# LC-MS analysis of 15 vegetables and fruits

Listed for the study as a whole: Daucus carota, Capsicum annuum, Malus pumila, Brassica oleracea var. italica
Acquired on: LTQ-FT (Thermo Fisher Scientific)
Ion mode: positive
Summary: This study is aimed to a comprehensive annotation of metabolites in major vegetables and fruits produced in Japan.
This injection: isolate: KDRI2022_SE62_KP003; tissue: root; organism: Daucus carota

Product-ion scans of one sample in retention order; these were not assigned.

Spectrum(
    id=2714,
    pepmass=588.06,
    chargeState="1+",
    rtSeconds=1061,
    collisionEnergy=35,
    peak_list=[(427.01, 100.0), (409.03, 65.7), (367.09, 34.9), (306.99, 29.8), (396.93, 27.3), (390.96, 23.9), (276.83, 15.1), (337.01, 11.0), (571.00, 9.9), (303.05, 4.1)]
)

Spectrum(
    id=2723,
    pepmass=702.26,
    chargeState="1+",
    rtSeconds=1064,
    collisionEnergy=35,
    peak_list=[(582.24, 100.0), (342.11, 36.3)]
)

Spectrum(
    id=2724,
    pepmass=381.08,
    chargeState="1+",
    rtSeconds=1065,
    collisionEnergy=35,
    peak_list=[(363.97, 100.0), (220.17, 70.2), (337.95, 69.9), (215.88, 46.4), (200.89, 36.2), (219.03, 36.0), (309.76, 34.1), (229.88, 26.2), (201.91, 25.0), (258.01, 23.3)]
)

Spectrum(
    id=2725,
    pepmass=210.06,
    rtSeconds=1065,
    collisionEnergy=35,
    peak_list=[(192.80, 100.0), (174.90, 7.0)]
)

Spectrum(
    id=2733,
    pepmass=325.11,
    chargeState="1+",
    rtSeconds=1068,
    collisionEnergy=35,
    peak_list=[(268.13, 100.0), (269.22, 18.6), (288.86, 5.0), (212.02, 4.0)]
)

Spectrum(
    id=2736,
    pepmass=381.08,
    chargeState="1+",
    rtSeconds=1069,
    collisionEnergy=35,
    peak_list=[(202.02, 100.0), (337.91, 98.8), (218.94, 78.8), (341.15, 73.1), (364.16, 68.4), (220.12, 66.6), (230.14, 49.4), (200.96, 49.4), (215.96, 41.2), (171.83, 33.6)]
)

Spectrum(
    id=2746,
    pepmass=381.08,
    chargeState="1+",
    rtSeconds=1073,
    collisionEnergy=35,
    peak_list=[(364.03, 100.0), (202.03, 68.5), (218.97, 38.9), (346.06, 38.8), (253.90, 36.5), (319.90, 31.9), (220.04, 31.8), (338.00, 29.4), (215.87, 24.5), (200.86, 23.4)]
)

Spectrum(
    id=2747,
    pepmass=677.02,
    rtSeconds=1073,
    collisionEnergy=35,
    peak_list=[(256.18, 100.0), (658.57, 76.5), (440.31, 56.2), (497.10, 50.7), (578.98, 50.7), (380.84, 45.1), (617.23, 42.6), (659.24, 42.6), (542.86, 39.4), (396.89, 39.3)]
)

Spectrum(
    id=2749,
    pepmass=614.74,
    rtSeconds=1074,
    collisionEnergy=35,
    peak_list=[(385.17, 100.0), (422.96, 57.7), (356.12, 55.0), (596.09, 35.6), (307.59, 34.9), (553.97, 34.4), (352.54, 33.1), (597.05, 33.1), (506.31, 26.8), (462.91, 25.7)]
)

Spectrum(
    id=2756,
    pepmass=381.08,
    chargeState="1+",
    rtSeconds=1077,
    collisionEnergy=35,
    peak_list=[(200.95, 100.0), (218.99, 80.8), (362.98, 61.8), (337.03, 23.6), (251.07, 7.2), (234.89, 7.0), (335.93, 6.7), (292.80, 6.0), (344.97, 5.2), (276.96, 4.6)]
)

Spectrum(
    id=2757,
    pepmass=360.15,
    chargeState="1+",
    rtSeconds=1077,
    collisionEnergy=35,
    peak_list=[(325.93, 100.0), (343.91, 85.2), (342.94, 58.0), (199.06, 32.9), (325.01, 21.3), (271.08, 16.9), (269.48, 11.1), (162.87, 10.1), (290.03, 10.0), (126.94, 8.3)]
)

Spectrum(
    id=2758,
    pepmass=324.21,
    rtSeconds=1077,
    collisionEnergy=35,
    peak_list=[(268.14, 100.0), (212.05, 3.3)]
)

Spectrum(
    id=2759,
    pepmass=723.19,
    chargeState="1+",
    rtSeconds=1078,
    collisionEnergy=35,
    peak_list=[(517.00, 100.0), (241.07, 77.0), (246.69, 39.9), (624.17, 31.4), (573.04, 31.3), (361.13, 29.8), (676.90, 28.9), (530.99, 28.5), (661.35, 27.0), (705.93, 18.5)]
)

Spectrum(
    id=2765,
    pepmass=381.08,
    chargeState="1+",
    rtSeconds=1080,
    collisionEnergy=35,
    peak_list=[(201.02, 100.0), (218.98, 69.4), (362.95, 31.5), (335.04, 11.0), (336.80, 9.6), (318.94, 8.8), (229.01, 6.5), (371.60, 6.4), (297.17, 5.8), (339.82, 5.3)]
)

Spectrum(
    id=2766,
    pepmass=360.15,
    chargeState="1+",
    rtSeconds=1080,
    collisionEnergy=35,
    peak_list=[(325.63, 100.0), (343.78, 55.2), (342.97, 23.9), (199.08, 16.0), (307.53, 8.1), (289.32, 7.5), (259.91, 6.2), (270.98, 5.3), (258.80, 4.6), (164.09, 4.3)]
)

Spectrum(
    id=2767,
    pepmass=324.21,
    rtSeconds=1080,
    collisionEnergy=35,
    peak_list=[(268.12, 100.0), (212.07, 2.9)]
)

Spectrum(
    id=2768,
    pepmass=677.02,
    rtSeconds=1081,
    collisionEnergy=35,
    peak_list=[(542.80, 100.0), (631.22, 63.5), (659.18, 55.2), (470.09, 26.8), (362.76, 23.6)]
)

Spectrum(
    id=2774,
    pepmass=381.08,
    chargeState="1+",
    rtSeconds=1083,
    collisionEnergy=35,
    peak_list=[(218.93, 100.0), (200.93, 87.2), (362.91, 58.5), (259.14, 9.1), (337.05, 8.7), (319.11, 8.5), (246.88, 6.4), (275.03, 6.4), (242.95, 6.2), (335.98, 5.8)]
)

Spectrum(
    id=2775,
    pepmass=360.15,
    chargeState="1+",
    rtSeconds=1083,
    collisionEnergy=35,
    peak_list=[(325.89, 100.0), (343.97, 59.7), (325.07, 38.3), (342.99, 32.3), (277.56, 17.3), (199.09, 16.1), (290.04, 11.8), (296.22, 7.7), (317.39, 5.3), (319.96, 5.0)]
)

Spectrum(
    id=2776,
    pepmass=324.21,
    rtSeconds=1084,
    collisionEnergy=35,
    peak_list=[(268.10, 100.0), (211.99, 3.0)]
)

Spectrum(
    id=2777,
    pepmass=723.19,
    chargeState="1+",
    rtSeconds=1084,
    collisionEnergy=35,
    peak_list=[(524.48, 100.0), (641.86, 58.4), (704.28, 48.5)]
)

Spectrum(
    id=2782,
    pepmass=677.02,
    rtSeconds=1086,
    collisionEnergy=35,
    peak_list=[(576.76, 100.0), (558.25, 18.8)]
)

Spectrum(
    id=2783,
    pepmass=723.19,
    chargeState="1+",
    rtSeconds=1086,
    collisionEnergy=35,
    peak_list=[(705.76, 100.0), (371.04, 66.2), (561.15, 41.3)]
)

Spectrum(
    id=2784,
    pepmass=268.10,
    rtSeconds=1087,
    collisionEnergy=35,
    peak_list=[(135.92, 100.0), (182.01, 2.1)]
)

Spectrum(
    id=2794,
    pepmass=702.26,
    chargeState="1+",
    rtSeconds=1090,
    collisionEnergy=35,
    peak_list=[(683.53, 100.0), (567.84, 56.1), (538.85, 43.2)]
)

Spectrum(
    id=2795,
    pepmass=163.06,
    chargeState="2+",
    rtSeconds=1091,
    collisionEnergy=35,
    peak_list=[(116.85, 100.0), (144.83, 60.4), (106.87, 50.5), (134.91, 26.2), (126.94, 16.2), (121.02, 11.1), (96.91, 9.4), (88.96, 9.1), (114.90, 9.1), (84.78, 6.9)]
)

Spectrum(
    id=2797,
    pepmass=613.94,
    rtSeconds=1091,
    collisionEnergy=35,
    peak_list=[(281.93, 100.0), (451.25, 64.8), (354.90, 53.7), (515.85, 53.7), (443.13, 30.4), (484.16, 27.7), (358.04, 27.6), (467.19, 25.0), (431.82, 24.9), (256.16, 23.4)]
)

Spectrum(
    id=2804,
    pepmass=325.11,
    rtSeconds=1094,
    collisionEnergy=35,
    peak_list=[(268.10, 100.0), (269.15, 18.9), (288.78, 5.3), (211.93, 3.1)]
)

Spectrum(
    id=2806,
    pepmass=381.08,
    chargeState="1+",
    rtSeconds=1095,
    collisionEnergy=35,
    peak_list=[(364.33, 100.0), (219.30, 96.5), (337.92, 74.1), (220.24, 71.1), (201.11, 62.5), (257.84, 61.7), (308.14, 38.5), (284.02, 37.6), (218.05, 33.8), (265.88, 31.6)]
)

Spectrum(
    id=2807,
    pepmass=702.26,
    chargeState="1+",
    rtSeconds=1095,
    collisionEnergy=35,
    peak_list=[(371.13, 100.0), (567.84, 51.0), (497.51, 31.4), (522.46, 14.7)]
)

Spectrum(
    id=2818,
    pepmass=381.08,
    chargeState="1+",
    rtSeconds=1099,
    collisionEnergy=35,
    peak_list=[(202.01, 100.0), (363.98, 69.9), (200.92, 58.6), (218.88, 55.4), (204.19, 54.3), (360.55, 30.1), (351.59, 28.5), (253.15, 26.8), (316.78, 23.8), (336.39, 23.7)]
)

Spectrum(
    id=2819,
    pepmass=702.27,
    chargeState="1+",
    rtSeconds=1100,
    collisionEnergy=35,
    peak_list=[(609.90, 100.0), (431.03, 78.6), (612.19, 58.7)]
)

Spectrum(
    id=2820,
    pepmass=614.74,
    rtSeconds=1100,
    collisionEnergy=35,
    peak_list=[(443.38, 100.0), (357.31, 79.2), (480.06, 50.0), (451.77, 48.0), (485.32, 42.7), (271.87, 34.6), (479.15, 30.8), (363.04, 26.9), (462.04, 15.3), (596.33, 13.4)]
)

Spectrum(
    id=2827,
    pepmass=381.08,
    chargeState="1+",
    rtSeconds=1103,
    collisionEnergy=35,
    peak_list=[(338.08, 100.0), (364.09, 98.3), (201.87, 91.6), (215.88, 81.6), (241.88, 74.9), (219.97, 65.5), (200.80, 64.3), (188.16, 46.9), (345.02, 36.8), (308.10, 36.4)]
)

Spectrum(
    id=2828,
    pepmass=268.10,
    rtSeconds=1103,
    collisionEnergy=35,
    peak_list=[(135.89, 100.0), (182.02, 2.0)]
)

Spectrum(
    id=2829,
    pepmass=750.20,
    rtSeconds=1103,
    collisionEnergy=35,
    peak_list=[(506.03, 100.0), (396.14, 99.9), (587.79, 82.1), (498.11, 35.7)]
)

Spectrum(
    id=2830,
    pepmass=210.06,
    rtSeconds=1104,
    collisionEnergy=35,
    peak_list=[(192.77, 100.0), (174.81, 7.2)]
)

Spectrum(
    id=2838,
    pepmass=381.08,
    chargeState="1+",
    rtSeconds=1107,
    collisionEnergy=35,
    peak_list=[(200.96, 100.0), (218.97, 93.8), (363.05, 72.5), (334.91, 26.1), (336.94, 24.4), (318.98, 15.1), (242.95, 7.4), (321.00, 6.3), (340.15, 5.4), (350.45, 5.0)]
)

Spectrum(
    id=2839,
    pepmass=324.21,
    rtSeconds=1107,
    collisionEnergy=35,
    peak_list=[(268.14, 100.0), (212.12, 2.9)]
)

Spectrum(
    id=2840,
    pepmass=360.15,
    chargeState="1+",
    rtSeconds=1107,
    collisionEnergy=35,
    peak_list=[(325.91, 100.0), (343.06, 52.8), (344.04, 45.5), (199.03, 30.8), (325.08, 25.6), (289.74, 21.7), (270.98, 14.6), (307.58, 12.8), (313.14, 3.9), (227.10, 3.8)]
)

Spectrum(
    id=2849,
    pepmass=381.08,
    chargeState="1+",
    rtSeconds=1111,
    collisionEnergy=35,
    peak_list=[(201.04, 100.0), (218.99, 84.8), (362.94, 31.8), (337.03, 15.9), (290.73, 10.9), (344.86, 5.7), (335.01, 4.4), (242.95, 4.1), (339.84, 3.9), (318.87, 3.7)]
)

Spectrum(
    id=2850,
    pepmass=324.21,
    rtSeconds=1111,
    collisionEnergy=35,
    peak_list=[(268.14, 100.0), (212.11, 3.1)]
)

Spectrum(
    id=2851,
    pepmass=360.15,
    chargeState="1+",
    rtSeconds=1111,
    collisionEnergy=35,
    peak_list=[(325.50, 100.0), (343.85, 84.0), (326.23, 40.2), (198.84, 39.0), (342.94, 30.3), (290.03, 26.8), (307.76, 13.6), (244.93, 9.2), (163.89, 8.0), (315.85, 7.5)]
)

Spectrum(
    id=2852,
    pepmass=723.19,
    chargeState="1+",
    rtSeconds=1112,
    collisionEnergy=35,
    peak_list=[(533.07, 100.0), (560.95, 84.6), (706.42, 71.3), (588.94, 41.4), (378.84, 36.2), (441.25, 35.8), (665.45, 35.8), (632.96, 31.8), (637.30, 20.6)]
)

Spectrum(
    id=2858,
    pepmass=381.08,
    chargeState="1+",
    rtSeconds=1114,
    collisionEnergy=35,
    peak_list=[(200.85, 100.0), (219.01, 84.7), (363.06, 39.7), (336.85, 27.0), (344.92, 10.3), (290.50, 8.3), (335.07, 7.6), (319.13, 7.0), (122.00, 5.1), (209.99, 4.6)]
)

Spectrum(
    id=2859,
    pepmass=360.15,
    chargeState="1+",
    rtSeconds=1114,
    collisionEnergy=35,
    peak_list=[(325.72, 100.0), (344.03, 63.3), (343.33, 42.4), (199.12, 23.3), (271.16, 12.3), (289.75, 7.3), (319.96, 7.3), (307.85, 5.5), (145.04, 4.7), (300.94, 3.5)]
)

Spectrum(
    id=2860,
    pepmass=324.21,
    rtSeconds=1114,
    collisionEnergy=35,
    peak_list=[(268.12, 100.0), (212.01, 3.1)]
)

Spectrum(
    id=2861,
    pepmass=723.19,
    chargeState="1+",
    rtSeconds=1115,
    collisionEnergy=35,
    peak_list=[(679.40, 100.0), (625.20, 97.0), (380.90, 56.0), (530.85, 41.3), (588.71, 39.0)]
)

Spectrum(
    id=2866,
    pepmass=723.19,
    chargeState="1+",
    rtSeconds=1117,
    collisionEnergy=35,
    peak_list=[(560.97, 100.0), (530.98, 85.8), (678.57, 70.6), (593.44, 26.8), (619.38, 19.7), (661.39, 16.5)]
)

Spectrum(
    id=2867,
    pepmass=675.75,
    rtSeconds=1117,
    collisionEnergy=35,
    peak_list=[(498.71, 100.0), (331.18, 54.1), (514.31, 13.6), (298.03, 13.4)]
)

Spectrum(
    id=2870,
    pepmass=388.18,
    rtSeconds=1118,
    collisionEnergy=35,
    peak_list=[(207.97, 100.0), (369.80, 83.0), (289.03, 64.3), (324.72, 45.8), (162.62, 34.6), (126.83, 30.8), (371.23, 30.1), (341.94, 29.4), (328.15, 28.2), (252.89, 26.6)]
)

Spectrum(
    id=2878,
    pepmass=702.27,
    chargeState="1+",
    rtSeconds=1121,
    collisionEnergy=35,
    peak_list=[(360.01, 100.0), (461.50, 61.1), (684.57, 31.8), (655.94, 29.9), (489.16, 19.3)]
)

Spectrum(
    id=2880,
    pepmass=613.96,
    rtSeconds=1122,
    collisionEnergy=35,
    peak_list=[(492.79, 100.0), (406.04, 90.4), (433.36, 85.9), (357.11, 81.4), (491.85, 66.9), (570.17, 57.2), (442.68, 33.4)]
)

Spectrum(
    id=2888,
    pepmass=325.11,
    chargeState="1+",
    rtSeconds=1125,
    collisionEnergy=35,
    peak_list=[(268.11, 100.0), (269.13, 20.4), (288.74, 5.3), (212.07, 3.1)]
)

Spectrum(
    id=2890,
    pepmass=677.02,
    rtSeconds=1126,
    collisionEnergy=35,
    peak_list=[(472.82, 100.0), (542.83, 99.4), (541.12, 18.7), (496.68, 16.0)]
)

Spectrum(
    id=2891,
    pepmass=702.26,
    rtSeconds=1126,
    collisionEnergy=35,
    peak_list=[(568.01, 100.0), (683.25, 92.8), (497.88, 39.9)]
)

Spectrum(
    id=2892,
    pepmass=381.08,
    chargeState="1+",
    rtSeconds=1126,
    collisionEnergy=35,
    peak_list=[(219.87, 100.0), (200.87, 74.9), (219.02, 52.5), (364.11, 43.6), (202.07, 34.3), (338.19, 28.6), (291.35, 22.9), (319.04, 20.7), (266.03, 19.9), (254.06, 17.7)]
)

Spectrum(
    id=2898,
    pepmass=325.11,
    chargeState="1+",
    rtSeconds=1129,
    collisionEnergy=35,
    peak_list=[(268.11, 100.0), (269.14, 19.1), (288.98, 3.7), (211.99, 3.5)]
)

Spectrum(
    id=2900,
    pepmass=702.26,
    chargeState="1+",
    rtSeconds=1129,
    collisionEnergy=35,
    peak_list=[(539.36, 100.0), (365.41, 60.9), (373.03, 58.2), (614.70, 52.9)]
)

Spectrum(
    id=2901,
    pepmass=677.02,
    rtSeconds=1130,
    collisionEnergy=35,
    peak_list=[(640.72, 100.0), (630.61, 55.4), (633.47, 44.8)]
)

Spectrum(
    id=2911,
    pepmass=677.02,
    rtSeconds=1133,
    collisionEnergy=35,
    peak_list=[(514.56, 100.0), (579.16, 21.7), (497.29, 16.6)]
)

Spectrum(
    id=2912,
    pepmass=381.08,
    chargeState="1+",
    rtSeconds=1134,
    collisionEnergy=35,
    peak_list=[(364.00, 100.0), (218.92, 88.7), (220.09, 84.9), (215.89, 72.2), (229.87, 47.5), (200.92, 41.4), (202.02, 40.6), (336.12, 35.5), (258.09, 30.7), (337.93, 30.4)]
)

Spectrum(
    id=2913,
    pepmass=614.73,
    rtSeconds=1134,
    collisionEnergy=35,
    peak_list=[(485.10, 100.0), (571.00, 48.4), (332.81, 35.1), (423.01, 32.8), (484.35, 22.1), (435.06, 20.9), (443.19, 18.8), (290.24, 18.7), (597.14, 15.6), (506.02, 13.2)]
)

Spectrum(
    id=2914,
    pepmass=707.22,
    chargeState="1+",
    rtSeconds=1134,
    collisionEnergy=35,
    peak_list=[(365.16, 100.0), (670.85, 40.3), (616.58, 26.5), (514.79, 19.7), (484.66, 10.3)]
)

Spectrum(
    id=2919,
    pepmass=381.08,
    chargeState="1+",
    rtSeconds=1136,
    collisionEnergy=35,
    peak_list=[(200.93, 100.0), (219.00, 72.6), (363.11, 29.7), (266.29, 17.0), (337.03, 16.9), (320.91, 13.5), (290.92, 6.3), (335.17, 5.8), (189.12, 5.5), (213.09, 3.9)]
)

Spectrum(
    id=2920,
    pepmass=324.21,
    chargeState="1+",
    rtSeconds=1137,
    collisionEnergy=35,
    peak_list=[(268.13, 100.0), (212.01, 3.1)]
)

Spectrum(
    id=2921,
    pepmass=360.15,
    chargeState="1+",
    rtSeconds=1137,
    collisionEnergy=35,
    peak_list=[(343.22, 100.0), (325.98, 96.5), (325.13, 84.6), (343.99, 82.3), (307.78, 60.4), (199.11, 39.1), (289.64, 21.0), (290.29, 15.5), (301.09, 13.7), (308.48, 12.9)]
)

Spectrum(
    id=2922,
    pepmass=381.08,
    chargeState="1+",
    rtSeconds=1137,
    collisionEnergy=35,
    peak_list=[(202.01, 100.0), (200.91, 71.2), (363.92, 53.7), (219.06, 45.5), (219.89, 39.6), (337.56, 30.9), (229.95, 25.0), (336.09, 23.6), (216.03, 22.5), (242.01, 20.7)]
)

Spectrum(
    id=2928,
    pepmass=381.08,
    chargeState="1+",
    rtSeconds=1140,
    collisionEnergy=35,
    peak_list=[(200.92, 100.0), (219.03, 90.9), (362.95, 36.0), (334.96, 17.0), (290.99, 13.7), (336.91, 13.5), (233.99, 10.9), (319.03, 8.2), (283.31, 6.6), (274.75, 5.8)]
)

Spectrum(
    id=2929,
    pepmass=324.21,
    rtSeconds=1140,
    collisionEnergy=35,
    peak_list=[(268.13, 100.0), (212.06, 3.0)]
)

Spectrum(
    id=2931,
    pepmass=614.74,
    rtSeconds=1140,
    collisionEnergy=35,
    peak_list=[(443.22, 100.0), (551.26, 49.3), (422.90, 36.2), (568.90, 33.8), (485.35, 30.8), (554.16, 27.5), (354.86, 25.7), (411.38, 23.2), (595.08, 20.1), (516.98, 19.1)]
)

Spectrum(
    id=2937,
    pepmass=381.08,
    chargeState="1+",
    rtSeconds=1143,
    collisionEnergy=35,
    peak_list=[(219.04, 100.0), (200.99, 89.8), (363.08, 44.6), (336.91, 9.6), (299.69, 8.6), (239.87, 6.5), (308.19, 5.7), (233.15, 4.6), (290.56, 4.5), (335.34, 4.5)]
)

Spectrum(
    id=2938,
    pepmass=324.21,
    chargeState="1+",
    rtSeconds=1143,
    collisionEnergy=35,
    peak_list=[(268.11, 100.0), (212.11, 2.9)]
)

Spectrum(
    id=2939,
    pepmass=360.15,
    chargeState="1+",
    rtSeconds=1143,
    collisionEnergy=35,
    peak_list=[(325.70, 100.0), (343.88, 62.5), (343.23, 43.0), (199.03, 15.9), (289.85, 14.5), (307.11, 12.0), (342.39, 7.2), (307.80, 7.0), (277.00, 7.0), (271.18, 4.9)]
)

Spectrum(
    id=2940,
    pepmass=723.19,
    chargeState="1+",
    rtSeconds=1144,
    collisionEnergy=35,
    peak_list=[(630.83, 100.0), (338.08, 99.1), (327.97, 58.3), (531.27, 33.7)]
)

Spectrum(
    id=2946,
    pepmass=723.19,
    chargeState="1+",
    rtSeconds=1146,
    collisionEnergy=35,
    peak_list=[(469.05, 100.0), (704.79, 48.2), (441.18, 21.7), (560.69, 11.8), (236.83, 9.9)]
)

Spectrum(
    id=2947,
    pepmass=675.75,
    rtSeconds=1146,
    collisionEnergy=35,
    peak_list=[(281.18, 100.0), (654.88, 95.7), (540.61, 66.3), (353.46, 33.7), (631.06, 21.5), (495.23, 21.0)]
)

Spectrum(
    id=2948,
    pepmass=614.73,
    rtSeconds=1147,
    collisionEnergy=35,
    peak_list=[(443.19, 100.0), (355.07, 82.8), (435.18, 34.7), (494.27, 23.5), (467.09, 20.6), (271.83, 20.2), (596.78, 18.7), (484.16, 13.5), (307.21, 9.4)]
)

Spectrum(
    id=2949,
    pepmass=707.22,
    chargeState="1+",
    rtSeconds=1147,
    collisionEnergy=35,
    peak_list=[(545.56, 100.0), (468.23, 80.6)]
)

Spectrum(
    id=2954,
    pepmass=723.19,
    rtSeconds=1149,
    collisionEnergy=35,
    peak_list=[(637.23, 100.0), (453.96, 82.4), (625.08, 50.6), (501.06, 17.6)]
)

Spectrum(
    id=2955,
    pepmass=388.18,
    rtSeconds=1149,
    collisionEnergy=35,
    peak_list=[(324.68, 100.0), (370.10, 70.4), (288.68, 63.6), (207.97, 49.1), (163.03, 29.8), (368.08, 26.8), (258.58, 21.1), (307.06, 19.9), (180.64, 17.5), (379.22, 17.5)]
)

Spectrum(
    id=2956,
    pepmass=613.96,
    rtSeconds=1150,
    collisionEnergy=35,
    peak_list=[(451.01, 100.0), (484.36, 97.5), (576.02, 85.6), (479.19, 69.8), (597.05, 65.3), (478.11, 60.6), (595.95, 55.6), (345.22, 55.3), (443.42, 51.4), (397.50, 43.8)]
)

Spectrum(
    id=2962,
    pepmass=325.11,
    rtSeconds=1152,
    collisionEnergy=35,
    peak_list=[(268.15, 100.0), (269.15, 19.1), (288.90, 5.9), (212.01, 3.6)]
)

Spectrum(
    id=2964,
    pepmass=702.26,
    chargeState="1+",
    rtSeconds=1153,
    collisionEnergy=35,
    peak_list=[(568.02, 100.0), (220.80, 88.1), (355.98, 57.6)]
)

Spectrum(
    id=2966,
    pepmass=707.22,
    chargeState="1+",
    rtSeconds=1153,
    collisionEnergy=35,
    peak_list=[(526.98, 100.0), (573.00, 71.5), (575.44, 39.6), (688.98, 39.6), (663.77, 26.4), (423.41, 15.4)]
)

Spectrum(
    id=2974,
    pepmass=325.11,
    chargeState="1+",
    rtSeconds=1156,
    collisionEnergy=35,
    peak_list=[(268.15, 100.0), (269.11, 20.1), (288.84, 4.7), (212.12, 3.1)]
)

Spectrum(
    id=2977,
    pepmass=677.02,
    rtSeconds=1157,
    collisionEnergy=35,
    peak_list=[(454.04, 100.0), (528.49, 87.9), (381.29, 24.7), (515.15, 19.6), (560.70, 17.5)]
)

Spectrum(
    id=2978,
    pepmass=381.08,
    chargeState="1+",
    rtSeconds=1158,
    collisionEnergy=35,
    peak_list=[(201.97, 100.0), (320.17, 82.1), (200.89, 81.1), (218.98, 62.8), (337.96, 57.0), (363.90, 40.7), (267.79, 39.1), (345.86, 33.9), (335.40, 23.2), (220.08, 20.1)]
)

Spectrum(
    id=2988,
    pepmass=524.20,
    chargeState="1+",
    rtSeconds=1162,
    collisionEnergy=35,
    peak_list=[(181.93, 100.0), (165.00, 17.1), (361.70, 4.5), (457.14, 3.0), (506.35, 2.4), (343.90, 2.1)]
)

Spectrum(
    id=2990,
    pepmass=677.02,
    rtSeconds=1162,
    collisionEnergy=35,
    peak_list=[(656.32, 100.0), (633.34, 37.2), (511.23, 32.4), (597.44, 30.8), (396.94, 20.2), (350.57, 14.6)]
)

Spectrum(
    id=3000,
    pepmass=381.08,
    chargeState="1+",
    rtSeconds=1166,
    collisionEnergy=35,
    peak_list=[(219.01, 100.0), (200.97, 72.0), (363.13, 40.9), (335.26, 11.0), (309.19, 6.5), (360.96, 4.8), (336.22, 4.6), (305.30, 4.6), (273.13, 4.5), (290.76, 4.2)]
)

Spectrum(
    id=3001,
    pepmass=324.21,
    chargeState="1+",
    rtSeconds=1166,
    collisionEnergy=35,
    peak_list=[(268.13, 100.0), (212.11, 2.8)]
)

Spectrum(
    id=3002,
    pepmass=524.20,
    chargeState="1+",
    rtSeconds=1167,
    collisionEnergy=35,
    peak_list=[(181.92, 100.0), (164.98, 13.5), (361.74, 2.7)]
)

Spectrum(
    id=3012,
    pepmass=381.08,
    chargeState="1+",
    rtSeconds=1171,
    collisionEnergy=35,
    peak_list=[(219.00, 100.0), (200.95, 69.3), (363.03, 47.3), (335.04, 12.4), (319.14, 11.1), (339.73, 9.3), (317.00, 7.3), (275.07, 5.6), (321.08, 5.4), (337.07, 4.8)]
)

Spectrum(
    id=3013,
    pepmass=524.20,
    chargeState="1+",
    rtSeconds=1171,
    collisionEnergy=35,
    peak_list=[(182.00, 100.0), (164.98, 14.4), (343.80, 4.5), (362.01, 3.5)]
)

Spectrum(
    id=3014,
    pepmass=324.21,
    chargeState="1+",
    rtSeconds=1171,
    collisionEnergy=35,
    peak_list=[(268.11, 100.0), (212.07, 2.9)]
)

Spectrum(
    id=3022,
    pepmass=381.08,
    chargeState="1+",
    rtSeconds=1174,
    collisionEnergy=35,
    peak_list=[(200.96, 100.0), (218.96, 80.5), (335.13, 22.1), (337.16, 11.7), (320.45, 6.8), (291.61, 5.9), (195.18, 4.8), (319.24, 4.4), (290.90, 4.3), (275.21, 4.2)]
)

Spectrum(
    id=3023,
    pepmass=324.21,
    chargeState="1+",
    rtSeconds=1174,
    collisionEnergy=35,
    peak_list=[(268.14, 100.0), (212.10, 2.9)]
)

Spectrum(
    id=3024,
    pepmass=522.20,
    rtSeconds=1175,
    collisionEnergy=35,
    peak_list=[(342.90, 100.0), (324.90, 83.1), (342.11, 57.6), (504.25, 23.6), (361.35, 20.7), (271.08, 14.4), (480.97, 8.8), (180.02, 8.2), (420.10, 6.3), (474.07, 5.6)]
)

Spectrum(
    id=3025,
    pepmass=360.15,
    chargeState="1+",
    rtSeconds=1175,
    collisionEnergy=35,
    peak_list=[(325.77, 100.0), (343.86, 56.3), (342.92, 17.7), (289.74, 15.9), (199.20, 12.9), (277.79, 7.3), (308.00, 6.5), (162.83, 6.2), (280.14, 4.2), (144.87, 4.1)]
)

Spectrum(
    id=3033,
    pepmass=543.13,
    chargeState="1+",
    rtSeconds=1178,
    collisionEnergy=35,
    peak_list=[(381.11, 100.0), (363.09, 8.5)]
)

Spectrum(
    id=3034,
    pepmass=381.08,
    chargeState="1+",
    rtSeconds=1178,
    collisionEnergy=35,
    peak_list=[(202.04, 100.0), (220.10, 93.7), (362.70, 64.5), (219.10, 39.5), (200.82, 38.7), (335.97, 35.1), (363.80, 34.1), (322.93, 30.6), (310.03, 27.9), (292.08, 22.8)]
)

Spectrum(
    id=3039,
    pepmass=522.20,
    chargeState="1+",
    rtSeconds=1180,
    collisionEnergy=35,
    peak_list=[(342.65, 100.0), (325.07, 92.4), (324.38, 17.9), (504.53, 11.0), (341.21, 10.4), (486.48, 7.5), (162.95, 6.4), (288.95, 5.1), (477.08, 4.6), (180.83, 4.1)]
)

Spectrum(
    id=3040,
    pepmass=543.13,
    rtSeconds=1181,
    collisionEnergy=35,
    peak_list=[(381.06, 100.0), (363.16, 9.2)]
)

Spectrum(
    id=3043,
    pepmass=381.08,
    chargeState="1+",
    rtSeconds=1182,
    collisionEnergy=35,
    peak_list=[(219.10, 100.0), (201.94, 85.4), (215.86, 84.5), (201.08, 59.1), (365.00, 56.7), (234.02, 56.2), (364.07, 44.7), (220.13, 40.3), (372.46, 39.7), (359.00, 39.0)]
)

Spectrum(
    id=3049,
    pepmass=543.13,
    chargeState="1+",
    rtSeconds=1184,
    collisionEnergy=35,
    peak_list=[(381.03, 100.0), (363.09, 6.4)]
)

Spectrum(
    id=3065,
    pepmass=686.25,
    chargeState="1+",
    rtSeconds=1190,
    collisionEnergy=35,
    peak_list=[(523.95, 100.0), (324.84, 85.3), (342.68, 24.3), (259.33, 14.9), (250.98, 14.5), (307.28, 9.4), (271.00, 9.0), (288.95, 8.6), (343.79, 6.5), (445.02, 5.8)]
)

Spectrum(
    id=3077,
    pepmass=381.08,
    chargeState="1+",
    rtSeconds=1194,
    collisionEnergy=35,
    peak_list=[(218.93, 100.0), (200.94, 70.7), (363.06, 27.5), (335.16, 18.5), (319.19, 7.6), (290.93, 6.9), (345.08, 6.5), (337.33, 4.0), (317.10, 3.9), (320.83, 3.8)]
)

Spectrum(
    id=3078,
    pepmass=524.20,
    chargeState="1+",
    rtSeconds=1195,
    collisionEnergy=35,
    peak_list=[(181.98, 100.0), (164.90, 14.1), (362.06, 2.9), (344.12, 2.2)]
)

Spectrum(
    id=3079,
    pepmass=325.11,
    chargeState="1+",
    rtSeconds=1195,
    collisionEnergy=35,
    peak_list=[(268.11, 100.0), (269.15, 19.2), (288.82, 6.0), (212.05, 3.3)]
)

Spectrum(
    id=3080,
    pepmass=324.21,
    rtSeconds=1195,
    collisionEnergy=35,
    peak_list=[(268.15, 100.0), (212.10, 2.9)]
)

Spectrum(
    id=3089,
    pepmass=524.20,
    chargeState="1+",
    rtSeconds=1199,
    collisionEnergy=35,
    peak_list=[(182.01, 100.0), (165.01, 17.8), (361.79, 2.2)]
)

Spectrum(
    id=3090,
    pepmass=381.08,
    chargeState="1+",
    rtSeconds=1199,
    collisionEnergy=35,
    peak_list=[(200.92, 100.0), (218.97, 91.2), (363.15, 38.3), (335.04, 18.2), (321.16, 10.2), (241.35, 9.5), (352.51, 9.3), (196.77, 7.8), (308.37, 7.3), (336.78, 6.3)]
)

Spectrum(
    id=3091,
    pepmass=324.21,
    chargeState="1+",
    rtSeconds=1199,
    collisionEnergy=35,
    peak_list=[(268.11, 100.0), (212.16, 3.2)]
)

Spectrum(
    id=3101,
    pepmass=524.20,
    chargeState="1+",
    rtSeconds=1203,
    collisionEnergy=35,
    peak_list=[(182.04, 100.0), (164.91, 18.1)]
)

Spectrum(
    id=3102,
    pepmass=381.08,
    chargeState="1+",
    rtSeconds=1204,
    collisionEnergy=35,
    peak_list=[(200.96, 100.0), (218.94, 78.5), (362.97, 24.4), (335.21, 19.0), (319.00, 12.1), (291.08, 11.3), (345.03, 7.6), (371.45, 5.2), (264.89, 5.0), (336.09, 4.7)]
)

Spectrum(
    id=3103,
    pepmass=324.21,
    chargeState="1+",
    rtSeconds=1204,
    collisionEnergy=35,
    peak_list=[(268.12, 100.0), (212.08, 3.9)]
)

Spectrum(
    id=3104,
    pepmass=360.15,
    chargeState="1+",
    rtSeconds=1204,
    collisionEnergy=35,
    peak_list=[(325.75, 100.0), (343.92, 46.8), (342.99, 42.5), (199.04, 18.7), (315.13, 12.0), (308.03, 10.5), (289.86, 8.9), (179.99, 6.8), (145.98, 6.4), (162.95, 6.1)]
)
